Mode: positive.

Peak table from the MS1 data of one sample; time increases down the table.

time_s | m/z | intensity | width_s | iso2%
893 | 735.506 | 1.2e1 | 5 | -
893 | 590.567 | 2.0e1 | 12 | -
893 | 546.504 | 1.9e1 | 4 | -
893 | 413.287 | 1.3e1 | 3 | -
893 | 631.625 | 1.0e1 | 4 | -
894 | 518.474 | 2.0e1 | 4 | -
894 | 114.016 | 1.6e1 | 8 | -
894 | 570.596 | 1.0e1 | 3 | -
894 | 313.275 | 4.3e1 | 6 | -
894 | 223.992 | 3.9e1 | 16 | -
894 | 245.885 | 3.7e1 | 8 | -
894 | 466.277 | 2.1e1 | 4 | -
894 | 138.986 | 1.9e1 | 4 | -
894 | 642.495 | 1.8e1 | 4 | -
894 | 523.514 | 1.2e1 | 5 | -
894 | 582.232 | 9.9e0 | 4 | -
894 | 519.492 | 9.1e0 | 4 | -
894 | 601.573 | 8.1e0 | 3 | -
895 | 550.540 | 2.5e1 | 12 | -
895 | 494.483 | 2.5e1 | 7 | -
895 | 586.549 | 2.1e1 | 4 | -
895 | 572.523 | 1.8e1 | 9 | -
895 | 535.500 | 1.4e1 | 4 | -
895 | 188.984 | 1.0e1 | 6 | -
896 | 606.595 | 2.4e1 | 5 | -
896 | 494.468 | 2.2e1 | 5 | -
896 | 480.461 | 1.8e1 | 17 | -
896 | 302.982 | 1.6e1 | 3 | -
896 | 314.284 | 1.3e1 | 6 | -
896 | 581.604 | 1.2e1 | 3 | -
896 | 690.685 | 9.1e0 | 4 | -
896 | 533.503 | 9.1e0 | 5 | -
896 | 534.504 | 2.6e1 | 8 | -
896 | 548.521 | 2.5e1 | 15 | -
896 | 560.527 | 2.2e1 | 9 | -
896 | 578.562 | 2.2e1 | 9 | -
896 | 618.602 | 2.1e1 | 3 | -
896 | 183.966 | 1.2e1 | 7 | -
896 | 273.175 | 9.1e0 | 5 | -
897 | 539.199 | 4.1e1 | 6 | -
897 | 482.472 | 2.5e1 | 14 | -
897 | 536.527 | 2.5e1 | 6 | -
897 | 647.440 | 2.2e1 | 10 | -
897 | 156.988 | 1.7e1 | 6 | -
897 | 507.482 | 1.2e1 | 3 | -
897 | 525.521 | 1.1e1 | 6 | -
897 | 182.191 | 9.1e0 | 3 | -
897 | 550.532 | 3.3e1 | 3 | -
897 | 624.641 | 2.2e1 | 9 | -
897 | 311.261 | 2.1e1 | 6 | -
897 | 610.634 | 2.0e1 | 3 | -
897 | 543.213 | 1.2e1 | 8 | -
897 | 685.134 | 1.0e1 | 2 | -
898 | 508.488 | 3.1e1 | 3 | -
898 | 111.892 | 1.3e1 | 3 | -
898 | 603.563 | 9.5e0 | 5 | -
898 | 172.988 | 8.1e0 | 4 | -
898 | 510.505 | 3.1e1 | 10 | -
898 | 566.576 | 2.8e1 | 8 | -
898 | 562.537 | 2.5e1 | 6 | -
898 | 482.481 | 2.2e1 | 4 | -
898 | 492.460 | 1.8e1 | 7 | -
898 | 282.915 | 1.3e1 | 3 | -
898 | 611.650 | 1.3e1 | 3 | -
898 | 656.625 | 1.1e1 | 10 | -
899 | 241.889 | 3.8e1 | 5 | -
899 | 498.506 | 2.1e1 | 13 | -
899 | 646.630 | 1.7e1 | 2 | -
899 | 579.581 | 1.4e1 | 8 | -
899 | 927.246 | 1.2e1 | 6 | -
899 | 546.510 | 3.1e1 | 6 | -
900 | 592.580 | 2.5e1 | 3 | -
900 | 337.172 | 1.9e1 | 5 | -
900 | 637.661 | 1.3e1 | 7 | -
900 | 605.613 | 1.2e1 | 3 | -
900 | 484.493 | 1.1e1 | 5 | -
900 | 589.561 | 1.0e1 | 7 | -
900 | 522.509 | 3.0e1 | 2 | -
900 | 568.589 | 2.6e1 | 6 | -
900 | 574.544 | 2.2e1 | 5 | -
900 | 101.965 | 1.4e1 | 5 | -
900 | 540.207 | 1.2e1 | 10 | -
900 | 314.280 | 1.2e1 | 4 | -
900 | 530.489 | 1.1e1 | 5 | -
900 | 111.796 | 1.1e1 | 3 | -
901 | 541.204 | 3.4e1 | 14 | -
901 | 598.460 | 2.3e1 | 4 | -
901 | 158.964 | 1.6e1 | 7 | -
901 | 660.648 | 1.4e1 | 6 | -
901 | 224.994 | 1.2e1 | 6 | -
901 | 182.197 | 1.1e1 | 6 | -
901 | 114.018 | 2.3e1 | 5 | -
901 | 616.585 | 1.8e1 | 3 | -
901 | 607.615 | 1.8e1 | 5 | -
901 | 586.532 | 1.6e1 | 6 | -
901 | 650.671 | 1.5e1 | 3 | -
901 | 567.576 | 1.3e1 | 3 | -
902 | 245.883 | 3.7e1 | 5 | -
902 | 604.591 | 3.4e1 | 10 | -
902 | 602.574 | 2.5e1 | 9 | -
902 | 618.602 | 2.5e1 | 3 | -
902 | 603.418 | 2.2e1 | 9 | -
902 | 610.630 | 1.9e1 | 3 | -
902 | 658.623 | 1.9e1 | 5 | -
902 | 549.521 | 1.6e1 | 4 | -
902 | 273.171 | 1.4e1 | 4 | -
902 | 102.509 | 1.2e1 | 3 | -
902 | 466.441 | 1.2e1 | 4 | -
902 | 506.259 | 2.9e1 | 6 | -
902 | 158.968 | 2.3e1 | 6 | -
902 | 594.598 | 2.3e1 | 6 | -
902 | 662.664 | 1.9e1 | 5 | -
903 | 550.537 | 4.1e1 | 6 | -
903 | 638.665 | 2.7e1 | 6 | -
903 | 646.623 | 2.1e1 | 6 | -
903 | 544.486 | 1.4e1 | 4 | -
903 | 284.914 | 4.6e1 | 27 | -
903 | 117.962 | 2.5e1 | 10 | -
903 | 623.637 | 1.8e1 | 8 | -
903 | 302.981 | 1.6e1 | 5 | -
904 | 454.448 | 1.5e1 | 4 | -
904 | 478.435 | 1.5e1 | 3 | -
904 | 563.524 | 1.4e1 | 4 | -
904 | 539.537 | 1.2e1 | 4 | -
904 | 496.491 | 2.9e1 | 4 | -
904 | 565.565 | 2.0e1 | 4 | -
904 | 527.236 | 2.0e1 | 4 | -
904 | 124.089 | 9.1e0 | 5 | -
905 | 145.956 | 4.3e1 | 15 | -
905 | 674.666 | 2.5e1 | 5 | -
905 | 630.612 | 1.8e1 | 7 | -
905 | 570.606 | 1.0e1 | 7 | -
905 | 247.885 | 9.7e0 | 4 | -
905 | 622.627 | 2.6e1 | 4 | -
905 | 482.473 | 2.3e1 | 6 | -
905 | 167.990 | 1.7e1 | 8 | -
905 | 513.516 | 1.6e1 | 4 | -
905 | 661.657 | 1.0e1 | 5 | -
906 | 552.551 | 3.4e1 | 11 | -
906 | 559.386 | 3.3e1 | 9 | -
906 | 620.628 | 2.9e1 | 5 | -
906 | 520.488 | 2.6e1 | 3 | -
906 | 632.611 | 2.4e1 | 8 | -
906 | 596.618 | 2.2e1 | 2 | -
906 | 607.606 | 1.8e1 | 10 | -
906 | 125.976 | 1.7e1 | 6 | -
906 | 163.992 | 1.4e1 | 14 | -
906 | 569.590 | 1.4e1 | 4 | -
906 | 581.600 | 1.3e1 | 5 | -
906 | 541.542 | 1.2e1 | 4 | -
906 | 545.493 | 1.1e1 | 5 | -
906 | 568.450 | 1.0e1 | 4 | -
906 | 313.279 | 4.7e1 | 7 | -
906 | 515.363 | 3.4e1 | 5 | -
906 | 554.431 | 3.0e1 | 6 | -
906 | 526.538 | 2.7e1 | 16 | -
906 | 480.456 | 2.1e1 | 6 | -
906 | 137.969 | 2.0e1 | 4 | -
906 | 101.969 | 1.4e1 | 4 | -
906 | 619.613 | 1.4e1 | 5 | -
906 | 270.094 | 1.3e1 | 9 | -
906 | 649.648 | 1.3e1 | 6 | -
906 | 641.132 | 1.0e1 | 6 | -
906 | 578.188 | 1.0e1 | 7 | -
906 | 673.647 | 1.0e1 | 9 | -
906 | 289.897 | 1.0e1 | 2 | -
906 | 530.483 | 1.0e1 | 3 | -
907 | 536.524 | 4.1e1 | 7 | -
907 | 551.542 | 2.1e1 | 14 | -
907 | 549.544 | 1.6e1 | 6 | -
907 | 583.594 | 1.4e1 | 5 | -
907 | 500.525 | 1.1e1 | 7 | -
907 | 241.889 | 3.7e1 | 17 | -
907 | 592.586 | 3.5e1 | 7 | -
907 | 566.575 | 3.5e1 | 7 | -
907 | 562.544 | 2.9e1 | 2 | -
907 | 578.579 | 2.5e1 | 6 | -
907 | 532.493 | 2.4e1 | 13 | -
907 | 112.968 | 2.0e1 | 6 | -
907 | 630.600 | 1.6e1 | 7 | -
907 | 927.252 | 1.4e1 | 7 | -
908 | 606.598 | 3.4e1 | 8 | -
908 | 453.790 | 2.8e1 | 10 | -
908 | 660.649 | 2.2e1 | 7 | -
908 | 642.590 | 1.4e1 | 4 | -
908 | 224.995 | 1.4e1 | 3 | -
908 | 560.385 | 1.2e1 | 6 | -
908 | 524.513 | 3.5e1 | 5 | -
908 | 608.614 | 3.1e1 | 9 | -
908 | 596.628 | 2.4e1 | 5 | -
908 | 636.652 | 2.4e1 | 5 | -
908 | 639.145 | 1.7e1 | 3 | -
908 | 311.265 | 1.5e1 | 4 | -
908 | 619.620 | 1.4e1 | 5 | -
908 | 468.457 | 1.3e1 | 5 | -
908 | 187.986 | 1.1e1 | 5 | -
909 | 539.202 | 3.7e1 | 7 | -
909 | 538.532 | 3.4e1 | 7 | -
909 | 564.554 | 3.4e1 | 14 | -
909 | 574.541 | 3.0e1 | 13 | -
909 | 494.480 | 2.5e1 | 3 | -
909 | 560.524 | 2.3e1 | 6 | -
909 | 586.530 | 1.9e1 | 3 | -
909 | 539.550 | 1.6e1 | 5 | -
909 | 587.529 | 1.3e1 | 5 | -
909 | 524.524 | 3.3e1 | 5 | -
909 | 100.959 | 2.7e1 | 12 | -
909 | 158.964 | 2.7e1 | 8 | -
909 | 537.517 | 2.2e1 | 6 | -
909 | 510.399 | 2.0e1 | 3 | -
909 | 183.963 | 1.7e1 | 4 | -
909 | 207.021 | 1.5e1 | 6 | -
909 | 466.271 | 1.0e1 | 4 | -
910 | 546.506 | 2.8e1 | 8 | -
910 | 156.991 | 2.6e1 | 4 | -
910 | 113.518 | 1.8e1 | 10 | -
910 | 549.526 | 1.7e1 | 3 | -
910 | 137.964 | 1.6e1 | 4 | -
910 | 535.509 | 1.5e1 | 8 | -
910 | 110.521 | 1.1e1 | 4 | -
910 | 101.010 | 3.8e1 | 39 | -
910 | 610.627 | 2.7e1 | 6 | -
910 | 595.603 | 2.4e1 | 3 | -
910 | 518.470 | 2.4e1 | 12 | -
910 | 167.993 | 2.0e1 | 4 | -
910 | 615.578 | 1.2e1 | 4 | -
911 | 245.884 | 3.9e1 | 16 | -
911 | 592.589 | 3.8e1 | 4 | -
911 | 540.559 | 3.1e1 | 3 | -
911 | 508.279 | 2.2e1 | 11 | -
911 | 511.503 | 1.8e1 | 5 | -
911 | 518.477 | 1.7e1 | 4 | -
911 | 686.666 | 1.5e1 | 4 | -
911 | 112.307 | 1.2e1 | 4 | -
911 | 621.613 | 1.7e1 | 4 | -
911 | 302.983 | 1.2e1 | 8 | -
911 | 188.983 | 1.2e1 | 9 | -
912 | 541.212 | 3.0e1 | 7 | -
912 | 537.526 | 1.8e1 | 4 | -
912 | 527.534 | 1.7e1 | 3 | -
912 | 523.507 | 1.5e1 | 3 | -
912 | 647.425 | 1.4e1 | 4 | -
912 | 527.249 | 1.2e1 | 4 | -
912 | 521.480 | 1.9e1 | 6 | -
912 | 603.411 | 1.4e1 | 5 | -
913 | 648.648 | 3.3e1 | 7 | -
913 | 512.516 | 3.0e1 | 8 | -
913 | 301.142 | 1.3e1 | 5 | -
913 | 603.570 | 1.2e1 | 5 | -
913 | 552.549 | 4.1e1 | 6 | -
913 | 622.631 | 3.4e1 | 7 | -
913 | 286.910 | 2.8e1 | 4 | -
913 | 581.603 | 1.8e1 | 5 | -
913 | 185.990 | 1.7e1 | 5 | -
913 | 207.016 | 1.5e1 | 4 | -
913 | 530.486 | 1.2e1 | 3 | -
914 | 113.966 | 4.4e1 | 43 | -
914 | 577.547 | 2.1e1 | 10 | -
914 | 547.508 | 1.8e1 | 5 | -
914 | 623.647 | 1.7e1 | 6 | -
914 | 696.662 | 1.1e1 | 7 | -
914 | 570.592 | 1.0e1 | 3 | -
914 | 338.344 | 9.1e0 | 3 | -
914 | 499.512 | 9.1e0 | 5 | -
914 | 103.959 | 2.4e1 | 19 | -
914 | 549.517 | 2.0e1 | 4 | -
914 | 575.537 | 1.9e1 | 4 | -
914 | 125.974 | 1.5e1 | 5 | -
915 | 566.567 | 4.3e1 | 6 | -
915 | 568.593 | 3.3e1 | 5 | -
915 | 526.534 | 3.0e1 | 4 | -
915 | 482.472 | 2.6e1 | 6 | -
915 | 468.455 | 2.1e1 | 6 | -
915 | 167.989 | 2.1e1 | 9 | -
915 | 670.637 | 1.7e1 | 8 | -
915 | 535.505 | 1.7e1 | 8 | -
915 | 178.996 | 1.2e1 | 7 | -
915 | 677.673 | 1.0e1 | 3 | -
915 | 658.643 | 2.3e1 | 5 | -
915 | 506.257 | 2.3e1 | 5 | -
915 | 100.960 | 2.2e1 | 6 | -
915 | 679.695 | 1.7e1 | 4 | -
915 | 631.595 | 1.4e1 | 5 | -
915 | 451.789 | 1.1e1 | 4 | -
916 | 508.490 | 3.8e1 | 11 | -
916 | 510.511 | 3.8e1 | 5 | -
916 | 554.565 | 3.5e1 | 4 | -
916 | 647.644 | 1.7e1 | 5 | -
916 | 686.656 | 1.6e1 | 5 | -
916 | 527.241 | 1.4e1 | 7 | -
916 | 560.528 | 2.6e1 | 2 | -
916 | 532.493 | 2.6e1 | 6 | -
916 | 614.564 | 1.8e1 | 8 | -
916 | 573.529 | 1.1e1 | 4 | -
916 | 442.435 | 8.9e0 | 2 | -
917 | 552.556 | 3.7e1 | 4 | -
917 | 576.546 | 3.6e1 | 6 | -
917 | 602.568 | 2.9e1 | 10 | -
917 | 579.575 | 2.4e1 | 4 | -
917 | 525.520 | 2.0e1 | 6 | -
917 | 456.460 | 1.5e1 | 5 | -
917 | 154.968 | 1.5e1 | 5 | -
917 | 302.909 | 1.1e1 | 6 | -
917 | 165.993 | 4.8e1 | 38 | -
917 | 576.556 | 4.7e1 | 8 | -
917 | 566.557 | 4.4e1 | 2 | -
917 | 520.489 | 3.3e1 | 10 | -
917 | 140.962 | 2.9e1 | 12 | -
917 | 563.537 | 2.7e1 | 6 | -
917 | 600.559 | 2.6e1 | 5 | -
917 | 498.503 | 2.4e1 | 4 | -
917 | 117.960 | 2.2e1 | 7 | -
917 | 539.531 | 2.1e1 | 3 | -
917 | 589.558 | 1.9e1 | 9 | -
917 | 109.519 | 1.7e1 | 10 | -
917 | 113.516 | 1.6e1 | 3 | -
917 | 112.083 | 1.5e1 | 6 | -
917 | 554.444 | 1.4e1 | 6 | -
917 | 136.024 | 1.1e1 | 6 | -
918 | 101.508 | 4.2e1 | 45 | -
918 | 593.284 | 4.2e1 | 5 | -
918 | 465.266 | 2.8e1 | 2 | -
918 | 560.132 | 1.8e1 | 3 | -
918 | 454.440 | 1.2e1 | 6 | -
918 | 548.524 | 4.6e1 | 22 | -
918 | 604.588 | 3.8e1 | 12 | -
918 | 510.502 | 3.7e1 | 3 | -
918 | 284.918 | 3.4e1 | 4 | -
918 | 648.637 | 3.1e1 | 8 | -
918 | 660.644 | 2.7e1 | 5 | -
918 | 642.594 | 2.2e1 | 7 | -
918 | 244.890 | 1.5e1 | 5 | -
918 | 354.935 | 1.0e1 | 3 | -
918 | 215.129 | 9.1e0 | 4 | -
919 | 551.532 | 2.8e1 | 6 | -
919 | 523.514 | 2.7e1 | 3 | -
919 | 428.300 | 1.8e1 | 5 | -
919 | 603.578 | 1.7e1 | 2 | -
919 | 126.966 | 9.2e0 | 3 | -
919 | 687.650 | 9.1e0 | 5 | -
919 | 105.954 | 8.1e0 | 4 | -
919 | 313.278 | 4.1e1 | 13 | -
919 | 138.981 | 3.9e1 | 34 | -
919 | 634.638 | 3.3e1 | 21 | -
919 | 492.456 | 2.4e1 | 3 | -
919 | 674.670 | 2.3e1 | 4 | -
919 | 688.674 | 2.1e1 | 5 | -
919 | 678.709 | 2.0e1 | 7 | -
919 | 927.243 | 1.6e1 | 9 | -
919 | 542.559 | 1.6e1 | 7 | -
919 | 521.499 | 1.5e1 | 6 | -
919 | 183.963 | 1.5e1 | 7 | -
920 | 632.610 | 3.4e1 | 8 | -
920 | 156.991 | 2.1e1 | 8 | -
920 | 584.517 | 2.1e1 | 5 | -
920 | 137.968 | 1.7e1 | 8 | -
920 | 484.476 | 1.6e1 | 3 | -
920 | 490.455 | 1.4e1 | 5 | -
920 | 677.675 | 1.2e1 | 5 | -
920 | 615.578 | 9.1e0 | 6 | -
920 | 580.582 | 4.6e1 | 22 | -
920 | 496.491 | 3.2e1 | 15 | -
920 | 618.599 | 3.1e1 | 8 | -
920 | 661.651 | 1.8e1 | 6 | -
920 | 470.475 | 1.4e1 | 5 | -
920 | 584.618 | 1.1e1 | 6 | -
920 | 703.709 | 1.0e1 | 5 | -
920 | 128.956 | 1.0e1 | 6 | -
921 | 606.599 | 3.9e1 | 5 | -
921 | 568.590 | 3.4e1 | 5 | -
921 | 512.526 | 2.9e1 | 4 | -
921 | 494.477 | 2.8e1 | 3 | -
921 | 482.474 | 2.0e1 | 6 | -
921 | 413.279 | 2.0e1 | 4 | -
921 | 617.599 | 1.5e1 | 4 | -
921 | 560.521 | 4.1e1 | 22 | -
921 | 650.661 | 2.5e1 | 5 | -
921 | 621.611 | 2.2e1 | 6 | -
921 | 595.609 | 2.0e1 | 9 | -
921 | 100.958 | 1.8e1 | 3 | -
921 | 500.514 | 1.5e1 | 4 | -
921 | 675.674 | 1.4e1 | 5 | -
921 | 516.360 | 1.2e1 | 3 | -
922 | 586.543 | 2.2e1 | 12 | -
922 | 542.572 | 1.9e1 | 5 | -
922 | 313.912 | 1.5e1 | 6 | -
922 | 468.459 | 1.5e1 | 6 | -
922 | 592.584 | 4.1e1 | 8 | -
922 | 508.492 | 3.4e1 | 21 | -
922 | 520.490 | 3.3e1 | 2 | -
922 | 597.622 | 1.9e1 | 13 | -
922 | 598.624 | 1.8e1 | 4 | -
922 | 288.908 | 1.2e1 | 4 | -
923 | 142.993 | 4.0e1 | 23 | -
923 | 428.308 | 1.9e1 | 4 | -
923 | 566.566 | 4.5e1 | 6 | -
923 | 618.607 | 3.8e1 | 9 | -
923 | 146.984 | 3.0e1 | 24 | -
923 | 649.646 | 2.6e1 | 3 | -
923 | 660.658 | 2.5e1 | 4 | -
